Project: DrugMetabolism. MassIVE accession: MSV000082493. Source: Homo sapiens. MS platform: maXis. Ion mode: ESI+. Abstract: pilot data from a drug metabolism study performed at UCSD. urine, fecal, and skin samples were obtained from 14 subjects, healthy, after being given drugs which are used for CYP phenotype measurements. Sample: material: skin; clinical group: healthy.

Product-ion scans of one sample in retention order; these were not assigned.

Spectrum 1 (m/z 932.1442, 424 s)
mass=117.093, height=4
mass=233.191, height=5
mass=389.255, height=5
mass=447.280, height=5
mass=558.043, height=4
mass=679.456, height=5
mass=737.511, height=4
mass=739.523, height=4
mass=869.480, height=4
mass=928.653, height=7
mass=929.156, height=7
mass=929.182, height=7
mass=929.380, height=4
mass=929.673, height=20
mass=929.739, height=4
mass=930.180, height=7
mass=930.631, height=44
mass=932.143, height=100

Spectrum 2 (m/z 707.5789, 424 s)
mass=97.061, height=3
mass=99.076, height=4
mass=108.082, height=14
mass=115.072, height=4
mass=117.088, height=13
mass=118.094, height=3
mass=137.103, height=8
mass=157.121, height=3
mass=166.127, height=7
mass=175.133, height=16
mass=195.147, height=4
mass=233.173, height=8
mass=283.269, height=3
mass=291.216, height=3
mass=365.135, height=51
mass=366.140, height=12
mass=704.619, height=3
mass=707.579, height=100

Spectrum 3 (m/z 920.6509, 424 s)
mass=115.072, height=28
mass=117.087, height=66
mass=159.137, height=26
mass=175.131, height=48
mass=186.117, height=24
mass=235.160, height=22
mass=244.169, height=48
mass=273.188, height=24
mass=302.207, height=43
mass=360.257, height=23
mass=387.236, height=24
mass=563.367, height=27
mass=735.488, height=30
mass=916.623, height=100
mass=917.124, height=77
mass=917.633, height=66
mass=918.127, height=25
mass=918.688, height=22

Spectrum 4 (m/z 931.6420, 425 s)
mass=117.086, height=4
mass=185.114, height=2
mass=186.124, height=3
mass=302.209, height=4
mass=331.208, height=3
mass=369.276, height=2
mass=389.257, height=2
mass=563.375, height=5
mass=592.421, height=3
mass=677.446, height=4
mass=786.754, height=3
mass=854.571, height=3
mass=927.684, height=2
mass=928.149, height=4
mass=928.676, height=2
mass=929.163, height=18
mass=929.673, height=12
mass=931.642, height=100

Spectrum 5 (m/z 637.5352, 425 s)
mass=97.060, height=3
mass=108.081, height=4
mass=111.120, height=3
mass=159.126, height=3
mass=164.102, height=4
mass=227.206, height=3
mass=248.095, height=3
mass=292.240, height=3
mass=297.279, height=4
mass=309.280, height=3
mass=325.198, height=5
mass=337.105, height=8
mass=338.112, height=7
mass=423.357, height=3
mass=634.462, height=7
mass=635.450, height=5
mass=635.526, height=6
mass=637.536, height=100

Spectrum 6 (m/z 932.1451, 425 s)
mass=87.041, height=3
mass=101.093, height=4
mass=175.128, height=4
mass=186.116, height=3
mass=215.145, height=3
mass=233.177, height=3
mass=503.322, height=3
mass=505.336, height=3
mass=622.431, height=3
mass=737.499, height=5
mass=853.587, height=3
mass=928.157, height=5
mass=928.663, height=6
mass=929.164, height=17
mass=929.666, height=19
mass=930.164, height=13
mass=930.636, height=40
mass=932.146, height=100

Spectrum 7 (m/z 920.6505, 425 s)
mass=117.087, height=61
mass=157.120, height=40
mass=175.129, height=32
mass=186.124, height=33
mass=215.144, height=42
mass=244.164, height=46
mass=302.206, height=31
mass=447.295, height=39
mass=505.335, height=38
mass=621.418, height=43
mass=679.461, height=35
mass=737.501, height=33
mass=795.541, height=35
mass=916.619, height=73
mass=917.125, height=100
mass=917.621, height=94
mass=917.676, height=69
mass=918.694, height=35

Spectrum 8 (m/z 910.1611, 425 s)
mass=87.041, height=18
mass=99.077, height=21
mass=101.096, height=20
mass=115.076, height=42
mass=117.086, height=67
mass=137.105, height=17
mass=157.121, height=32
mass=166.123, height=27
mass=175.130, height=100
mass=204.153, height=43
mass=231.163, height=22
mass=233.174, height=94
mass=262.197, height=26
mass=291.216, height=53
mass=291.720, height=16
mass=320.233, height=18
mass=367.273, height=22
mass=425.311, height=16

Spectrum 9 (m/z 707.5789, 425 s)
mass=117.088, height=9
mass=137.108, height=4
mass=166.115, height=4
mass=175.132, height=7
mass=224.170, height=3
mass=227.202, height=3
mass=233.175, height=4
mass=255.229, height=3
mass=283.265, height=5
mass=337.101, height=4
mass=365.135, height=55
mass=366.140, height=8
mass=425.312, height=2
mass=487.861, height=3
mass=563.369, height=3
mass=704.478, height=3
mass=705.581, height=3
mass=707.579, height=100

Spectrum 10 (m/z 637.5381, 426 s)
mass=137.103, height=3
mass=215.150, height=3
mass=227.200, height=9
mass=284.268, height=3
mass=302.207, height=3
mass=309.282, height=4
mass=325.199, height=9
mass=326.218, height=3
mass=337.104, height=4
mass=338.102, height=4
mass=348.334, height=3
mass=443.307, height=3
mass=617.522, height=5
mass=622.064, height=3
mass=635.435, height=3
mass=635.494, height=4
mass=635.534, height=5
mass=637.536, height=100

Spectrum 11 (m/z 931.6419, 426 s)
mass=157.120, height=2
mass=186.121, height=4
mass=215.142, height=2
mass=244.164, height=2
mass=302.208, height=2
mass=389.252, height=2
mass=448.310, height=2
mass=449.292, height=2
mass=621.417, height=4
mass=679.457, height=3
mass=680.465, height=3
mass=737.495, height=3
mass=795.544, height=3
mass=928.153, height=2
mass=928.681, height=3
mass=929.161, height=12
mass=929.663, height=8
mass=931.644, height=100

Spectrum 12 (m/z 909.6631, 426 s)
mass=99.076, height=34
mass=101.091, height=33
mass=108.082, height=23
mass=115.072, height=53
mass=117.088, height=63
mass=157.118, height=22
mass=166.125, height=48
mass=175.132, height=100
mass=176.134, height=29
mass=195.148, height=22
mass=204.154, height=32
mass=233.174, height=54
mass=262.197, height=26
mass=291.217, height=48
mass=291.716, height=17
mass=320.238, height=20
mass=349.260, height=17
mass=657.469, height=14
